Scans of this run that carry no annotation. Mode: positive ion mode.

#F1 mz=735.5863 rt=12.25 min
mz,intensity
437.367,2
463.385,3
599.512,12
731.586,7
732.591,29
733.583,8
735.588,100

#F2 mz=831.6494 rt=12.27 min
mz,intensity
101.073,1
307.269,1
309.281,1
310.282,1
828.222,1
828.554,1
828.890,1
829.204,1
829.550,1
831.647,100

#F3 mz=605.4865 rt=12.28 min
mz,intensity
127.115,5
155.147,9
183.177,4
383.320,10
384.330,6
405.303,6
411.354,11
412.364,7
433.332,12
434.347,7
461.354,4
605.486,100

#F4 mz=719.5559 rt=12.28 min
mz,intensity
309.209,12
411.355,7
417.277,4
491.345,5
519.385,4
597.507,5
619.481,5
716.564,5
717.579,16
719.554,100

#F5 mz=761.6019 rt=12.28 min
mz,intensity
758.619,2
761.603,100

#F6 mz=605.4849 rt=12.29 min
mz,intensity
127.116,2
155.145,7
327.259,3
355.281,3
383.321,8
384.330,5
405.306,6
411.350,17
412.357,6
433.335,7
439.389,4
603.411,3
605.486,100

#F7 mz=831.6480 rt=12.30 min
mz,intensity
309.288,1
828.220,2
828.544,2
828.882,4
829.214,2
831.649,100

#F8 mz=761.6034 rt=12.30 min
mz,intensity
164.009,4
621.493,6
761.602,100

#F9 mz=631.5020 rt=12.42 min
mz,intensity
327.258,12
349.240,5
437.373,7
459.354,6
493.432,14
495.435,5
515.414,11
631.500,100

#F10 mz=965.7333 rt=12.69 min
mz,intensity
309.279,5
310.282,3
965.733,100

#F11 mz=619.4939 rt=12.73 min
mz,intensity
477.993,27
540.008,75
619.496,100

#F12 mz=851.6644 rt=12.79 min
mz,intensity
851.662,100

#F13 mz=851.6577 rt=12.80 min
mz,intensity
309.278,2
851.659,100

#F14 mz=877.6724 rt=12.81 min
mz,intensity
309.279,2
310.276,2
877.676,100

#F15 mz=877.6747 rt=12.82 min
mz,intensity
309.276,1
310.279,1
311.286,1
877.676,100

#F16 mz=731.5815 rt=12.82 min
mz,intensity
293.211,8
294.214,3
321.240,5
322.243,2
411.352,3
440.381,2
475.342,4
503.369,4
615.496,2
729.570,8
731.582,100

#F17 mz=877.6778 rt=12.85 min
mz,intensity
309.277,1
310.280,1
877.676,100

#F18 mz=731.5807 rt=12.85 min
mz,intensity
265.175,3
293.209,14
321.246,4
411.348,4
475.348,3
559.433,3
560.438,3
615.498,3
729.567,7
731.581,100

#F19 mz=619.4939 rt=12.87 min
mz,intensity
355.285,19
413.978,11
415.967,8
477.959,7
509.461,19
510.466,9
531.442,16
540.002,25
558.003,12
617.447,8
619.493,100

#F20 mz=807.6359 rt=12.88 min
mz,intensity
101.070,1
309.279,1
804.645,1
807.636,100

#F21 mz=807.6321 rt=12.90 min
mz,intensity
309.276,1
324.517,1
807.634,100

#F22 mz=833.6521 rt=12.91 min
mz,intensity
101.069,1
309.279,1
310.284,1
311.287,1
830.704,1
833.651,100

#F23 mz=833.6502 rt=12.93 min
mz,intensity
309.280,1
310.285,1
311.288,1
833.650,100

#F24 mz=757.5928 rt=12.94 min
mz,intensity
319.223,9
320.239,3
321.223,2
439.382,2
475.353,2
501.354,3
529.391,3
585.451,4
613.494,3
755.485,3
755.569,2
755.601,3
757.597,100

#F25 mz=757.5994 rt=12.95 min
mz,intensity
293.209,2
319.223,12
320.227,4
437.373,1
439.379,3
465.390,2
475.336,2
501.365,3
529.390,4
585.444,4
613.484,2
614.487,1
755.578,4
757.596,100

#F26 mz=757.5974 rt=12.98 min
mz,intensity
109.102,1
261.144,1
283.262,1
293.211,1
309.283,1
319.225,15
320.225,3
321.236,4
439.377,5
440.393,1
475.336,2
501.358,3
507.410,1
529.388,4
530.383,2
555.391,1
585.449,5
586.458,3
613.487,2
755.582,4
757.597,100

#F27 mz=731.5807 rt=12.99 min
mz,intensity
293.209,3
321.240,13
322.238,3
323.257,2
411.350,4
412.351,3
437.360,3
439.380,10
475.327,2
503.373,2
559.437,3
561.439,3
587.463,3
615.505,3
729.561,9
731.582,100

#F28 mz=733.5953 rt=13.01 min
mz,intensity
265.177,5
293.206,3
295.228,2
321.238,7
323.254,3
411.350,4
433.333,2
437.360,5
438.370,2
439.383,5
440.385,2
453.360,2
465.390,2
475.336,4
476.332,2
503.367,3
505.389,3
533.419,3
539.466,3
559.443,2
561.444,4
615.494,4
616.501,3
617.514,2
730.561,4
731.465,2
731.581,92
733.597,100

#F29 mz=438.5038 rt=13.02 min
mz,intensity
437.233,4
438.504,100

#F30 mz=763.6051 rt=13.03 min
mz,intensity
120.965,2
164.008,4
309.276,2
310.282,2
311.292,2
465.396,3
479.381,2
599.514,3
621.493,4
719.457,3
759.615,6
760.198,2
760.612,16
761.607,6
763.606,100

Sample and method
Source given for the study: food metagenome
Acquired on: maXis
Study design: Untargeted LC-MS/MS metabolomics of non-fermented liquid foods and beverages such as sauces, juices, milks and sodas, from the Global FoodOmics project. Samples are ethanol extracts of diverse food items, with blanks and a standard mix as controls.
Preparation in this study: Standard ethanol extraction of liquid foods; C18 reversed-phase UHPLC on a Bruker maXis Impact, positive polarity data-dependent MS/MS.
Material: Infant_formula_NFS
Extract: ethanol
Method: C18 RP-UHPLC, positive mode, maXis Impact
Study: GFOP - Food - Plate8 normalLQ
